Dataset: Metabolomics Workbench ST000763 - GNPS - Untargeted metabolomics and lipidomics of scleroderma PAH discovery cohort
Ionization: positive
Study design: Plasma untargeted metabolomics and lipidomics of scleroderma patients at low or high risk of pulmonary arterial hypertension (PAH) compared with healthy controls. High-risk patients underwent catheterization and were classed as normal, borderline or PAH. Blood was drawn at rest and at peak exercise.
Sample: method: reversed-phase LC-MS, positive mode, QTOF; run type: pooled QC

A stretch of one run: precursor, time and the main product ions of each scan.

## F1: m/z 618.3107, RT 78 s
# large, above 33% of base peak
618.307
# medium, 8-33%
558.284
# small, below 8%
100.112 / 104.107 / 162.945 / 282.039 / 296.064 / 319.195 / 375.215 / 439.192 / 443.191 / 455.190 / 487.166 / 499.215 / 502.260 / 519.229 / 520.335 / 558.182 / 559.172

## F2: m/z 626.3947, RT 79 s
# large, above 33% of base peak
568.339
# medium, 8-33%
184.073 / 550.332 / 626.398
# small, below 8%
104.107 / 461.195 / 463.215 / 503.189 / 527.298 / 544.324 / 566.289 / 566.312 / 591.461

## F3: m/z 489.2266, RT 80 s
# large, above 33% of base peak
489.230
# medium, 8-33%
59.062 / 472.283
# small, below 8%
100.109 / 119.084 / 120.087 / 133.064 / 134.068 / 135.083 / 141.091 / 231.099 / 232.107 / 249.114 / 250.118 / 282.144 / 309.159 / 310.159 / 310.176 / 320.159 / 338.186 / 416.210 / 416.227 / 426.235 / 472.262 / 472.353

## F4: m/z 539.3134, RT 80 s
# large, above 33% of base peak
539.314
# medium, 8-33%
502.331 / 521.426
# small, below 8%
104.107 / 137.105 / 162.946 / 184.076 / 223.163 / 240.099 / 263.235 / 286.935 / 319.192 / 337.273 / 359.296 / 371.183 / 375.346 / 391.371 / 399.169 / 407.317 / 443.193 / 455.186 / 468.400 / 479.176 / 485.397 / 486.398 / 500.771 / 502.259 / 503.391 / 503.401 / 503.417 / 504.379 / 504.406 / 509.782 / 520.357 / 522.422 / 537.605

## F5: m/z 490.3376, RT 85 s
# large, above 33% of base peak
88.114 / 490.333
# medium, 8-33%
88.077
# small, below 8%
59.063

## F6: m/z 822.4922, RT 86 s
# large, above 33% of base peak
403.234
# medium, 8-33%
273.098 / 329.160 / 361.222 / 420.262
# small, below 8%
157.013 / 185.080 / 213.076 / 217.035 / 259.154 / 269.139 / 762.507 / 822.489

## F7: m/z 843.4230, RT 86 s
# large, above 33% of base peak
441.189
# medium, 8-33%
843.414

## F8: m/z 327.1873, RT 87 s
# large, above 33% of base peak
267.162
# medium, 8-33%
98.984 / 174.991 / 251.000 / 327.185
# small, below 8%
100.113 / 119.083 / 152.061 / 155.081 / 215.026 / 268.163 / 309.283

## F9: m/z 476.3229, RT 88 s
# large, above 33% of base peak
74.098 / 476.323
# medium, 8-33%
431.176
# small, below 8%
364.173 / 393.209 / 393.229 / 441.323 / 459.169 / 459.285 / 459.355 / 474.796

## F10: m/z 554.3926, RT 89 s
# large, above 33% of base peak
496.339
# medium, 8-33%
184.073 / 554.393
# small, below 8%
478.327

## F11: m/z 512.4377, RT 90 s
# large, above 33% of base peak
327.202
# medium, 8-33%
89.062 / 133.086 / 177.112 / 495.393
# small, below 8%
221.140 / 239.148 / 283.176 / 477.398

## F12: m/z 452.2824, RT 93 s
# large, above 33% of base peak
100.113 / 389.341 / 452.284
# medium, 8-33%
279.232 / 399.327 / 417.338 / 435.165 / 435.356
# small, below 8%
55.062 / 83.087 / 89.063 / 133.090 / 134.038 / 157.093 / 187.153 / 203.104 / 215.186 / 239.147 / 239.167 / 245.227 / 259.207 / 335.290 / 353.281 / 353.329 / 369.212 / 375.317 / 381.318 / 389.372 / 399.308 / 416.368 / 417.322 / 434.369 / 435.197 / 435.372

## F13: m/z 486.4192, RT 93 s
# large, above 33% of base peak
415.358 / 433.370 / 469.388
# medium, 8-33%
391.356 / 405.371 / 451.378 / 486.417
# small, below 8%
88.113 / 100.112 / 119.086 / 133.064 / 251.166 / 263.236 / 271.205 / 291.233 / 303.164 / 309.245 / 321.271 / 349.353 / 359.298 / 367.359 / 379.337 / 397.346 / 409.368 / 423.381

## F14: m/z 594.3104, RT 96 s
# large, above 33% of base peak
594.309
# medium, 8-33%
534.286
# small, below 8%
100.115 / 104.108 / 162.946 / 184.074 / 236.988 / 295.195 / 415.196 / 419.183 / 431.188 / 475.212 / 478.263 / 496.330 / 592.465

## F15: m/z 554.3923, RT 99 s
# large, above 33% of base peak
496.341
# medium, 8-33%
184.074 / 478.331 / 554.395
# small, below 8%
104.108

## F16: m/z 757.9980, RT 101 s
# large, above 33% of base peak
518.318 / 757.995
# medium, 8-33%
221.084 / 459.247 / 496.342 / 502.361 / 544.348 / 595.182 / 654.129 / 698.293
# small, below 8%
104.107 / 281.051 / 429.078 / 443.274 / 443.288 / 485.271 / 502.326 / 503.097 / 518.452 / 519.309 / 519.330 / 595.208 / 630.813 / 634.244 / 695.263 / 726.860 / 727.888

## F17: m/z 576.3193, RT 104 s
# large, above 33% of base peak
435.171 / 477.218 / 576.324
# medium, 8-33%
100.113 / 183.042 / 229.003 / 379.107
# small, below 8%
165.033 / 417.156

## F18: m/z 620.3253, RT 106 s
# large, above 33% of base peak
620.326
# medium, 8-33%
465.181 / 560.303
# small, below 8%
88.115 / 100.114 / 104.108 / 162.946 / 184.073 / 213.050 / 236.983 / 259.013 / 282.041 / 321.209 / 409.110 / 441.207 / 445.203 / 457.201 / 501.227 / 504.278 / 521.245 / 522.352

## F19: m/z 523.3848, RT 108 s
# large, above 33% of base peak
184.074 / 505.350
# medium, 8-33%
104.108 / 185.077
# small, below 8%
59.063 / 86.099 / 105.111 / 125.001 / 166.064 / 258.109 / 340.294 / 446.275 / 521.694

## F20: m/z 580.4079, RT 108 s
# large, above 33% of base peak
522.356
# medium, 8-33%
184.073 / 580.409
# small, below 8%
504.340

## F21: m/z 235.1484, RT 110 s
# large, above 33% of base peak
205.101 / 220.124 / 235.151
# medium, 8-33%
179.110 / 219.117
# small, below 8%
100.110 / 189.075 / 190.078 / 202.080 / 203.089 / 204.093

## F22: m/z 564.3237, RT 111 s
# large, above 33% of base peak
235.148 / 564.323
# medium, 8-33%
100.113 / 237.164 / 331.145 / 339.250 / 340.256 / 465.216
# small, below 8%
83.086 / 119.085 / 131.083 / 133.065 / 197.074 / 216.176 / 220.126 / 223.148 / 225.068 / 279.123 / 281.109 / 283.190 / 284.193 / 299.120 / 313.133 / 413.198 / 491.226 / 504.300 / 529.415 / 547.274 / 547.435

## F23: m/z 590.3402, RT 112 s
# large, above 33% of base peak
435.170 / 590.337
# medium, 8-33%
229.003 / 491.232
# small, below 8%
100.113 / 165.033 / 183.042 / 379.108 / 532.333

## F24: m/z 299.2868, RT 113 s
# large, above 33% of base peak
130.938 / 187.001 / 243.062 / 281.249
# medium, 8-33%
96.952 / 100.117 / 153.013 / 198.104 / 239.131 / 264.239 / 282.130
# small, below 8%
57.070 / 59.065 / 81.073 / 88.117 / 123.077 / 127.048 / 133.102 / 144.125 / 200.140 / 245.234 / 263.230 / 264.276 / 282.220

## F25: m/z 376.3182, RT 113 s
# large, above 33% of base peak
335.175 / 376.320
# medium, 8-33%
334.166
# small, below 8%
84.086 / 88.113 / 100.114 / 102.132 / 237.066 / 293.162 / 316.003 / 316.285 / 341.240 / 359.197 / 359.276

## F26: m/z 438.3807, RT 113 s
# large, above 33% of base peak
319.195 / 378.232 / 421.357 / 438.376
# medium, 8-33%
133.085 / 239.151 / 266.285 / 284.295 / 320.201 / 420.284
# small, below 8%
57.072 / 89.062 / 100.115 / 177.111 / 337.220 / 339.252 / 364.270 / 375.320 / 380.220 / 385.311 / 403.321 / 421.273

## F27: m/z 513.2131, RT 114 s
# large, above 33% of base peak
457.153 / 513.215
# small, below 8%
184.075 / 495.355

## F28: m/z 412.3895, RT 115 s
# large, above 33% of base peak
100.114
# medium, 8-33%
59.064 / 412.391
# small, below 8%
55.057 / 83.087 / 325.210 / 329.192 / 377.316 / 377.343 / 395.261 / 395.321

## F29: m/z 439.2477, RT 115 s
# large, above 33% of base peak
319.196 / 439.249
# medium, 8-33%
379.216
# small, below 8%
107.086 / 119.087 / 133.065 / 133.103 / 135.081 / 159.116 / 161.133 / 177.127 / 207.102 / 239.146 / 240.156 / 263.126 / 266.283 / 267.290 / 285.298 / 305.177 / 320.194 / 327.283 / 379.151 / 403.363 / 422.358

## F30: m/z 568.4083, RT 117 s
# large, above 33% of base peak
510.357
# medium, 8-33%
184.074 / 568.409
# small, below 8%
104.108 / 492.347

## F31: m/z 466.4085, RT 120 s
# large, above 33% of base peak
466.409
# medium, 8-33%
239.151 / 403.358 / 413.343 / 431.353 / 449.364
# small, below 8%
81.072 / 89.062 / 95.088 / 100.114 / 123.118 / 133.086 / 135.118 / 145.102 / 189.164 / 207.174 / 209.153 / 213.053 / 219.216 / 255.229 / 259.017 / 261.228 / 277.219 / 279.233 / 287.241 / 305.249 / 319.265 / 326.973 / 333.278 / 367.334 / 385.351 / 387.326 / 389.345 / 395.330 / 421.348 / 449.234

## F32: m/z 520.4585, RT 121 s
# large, above 33% of base peak
447.193 / 503.256 / 520.457
# medium, 8-33%
313.120
# small, below 8%
100.113 / 171.116 / 184.074 / 227.048 / 257.057 / 283.110 / 369.181

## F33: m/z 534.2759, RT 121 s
# large, above 33% of base peak
433.155 / 534.275
# medium, 8-33%
377.092 / 475.269
# small, below 8%
244.998 / 321.029 / 335.180 / 474.266 / 478.211 / 489.219

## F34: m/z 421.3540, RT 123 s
# large, above 33% of base peak
239.146 / 421.350
# medium, 8-33%
89.061 / 133.084 / 256.998 / 320.205 / 361.215 / 404.238
# small, below 8%
59.062 / 88.116 / 101.104 / 115.058 / 127.089 / 151.095 / 157.008 / 177.109 / 195.119 / 273.097 / 283.966 / 300.984 / 314.013 / 326.037 / 326.048 / 338.191 / 338.966 / 361.033 / 403.363 / 404.144

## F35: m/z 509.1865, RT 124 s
# large, above 33% of base peak
509.185
# medium, 8-33%
223.052 / 436.161 / 453.122 / 492.226
# small, below 8%
86.097 / 88.117 / 104.107 / 105.111 / 117.007 / 125.000 / 129.011 / 159.082 / 166.063 / 177.102 / 184.074 / 185.077 / 193.045 / 205.041 / 211.049 / 241.062 / 271.197 / 279.117 / 279.124 / 321.026 / 323.028 / 323.042 / 324.037 / 335.178 / 378.092 / 379.097 / 380.090 / 380.104 / 397.059 / 435.157 / 491.205

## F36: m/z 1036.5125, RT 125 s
# large, above 33% of base peak
531.273 / 548.300 / 1036.509
# small, below 8%
119.085 / 307.118 / 397.202 / 411.178

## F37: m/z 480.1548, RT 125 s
# large, above 33% of base peak
207.032 / 223.064 / 281.051 / 297.083 / 355.069 / 371.099 / 463.132
# medium, 8-33%
149.044 / 266.998 / 445.121 / 480.161
# small, below 8%
59.064 / 73.049 / 167.053 / 191.004 / 241.073 / 248.989 / 265.017 / 339.291 / 341.017

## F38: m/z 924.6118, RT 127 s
# large, above 33% of base peak
377.326 / 394.352
# medium, 8-33%
195.122 / 924.614
# small, below 8%
531.274

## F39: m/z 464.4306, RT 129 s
# large, above 33% of base peak
88.113 / 171.138 / 292.300 / 310.310 / 464.429
# medium, 8-33%
401.344 / 411.323 / 429.335 / 446.303 / 447.338
# small, below 8%
155.012 / 173.016 / 187.154 / 223.162 / 285.223 / 303.183 / 343.006 / 383.344 / 390.270 / 421.277 / 446.253 / 446.374

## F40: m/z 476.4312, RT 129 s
# large, above 33% of base peak
296.197 / 476.432
# medium, 8-33%
100.113 / 295.194 / 356.219
# small, below 8%
83.087 / 195.121 / 314.215 / 355.217 / 355.247 / 355.268 / 356.253 / 377.327 / 393.237 / 416.249 / 416.280 / 459.286
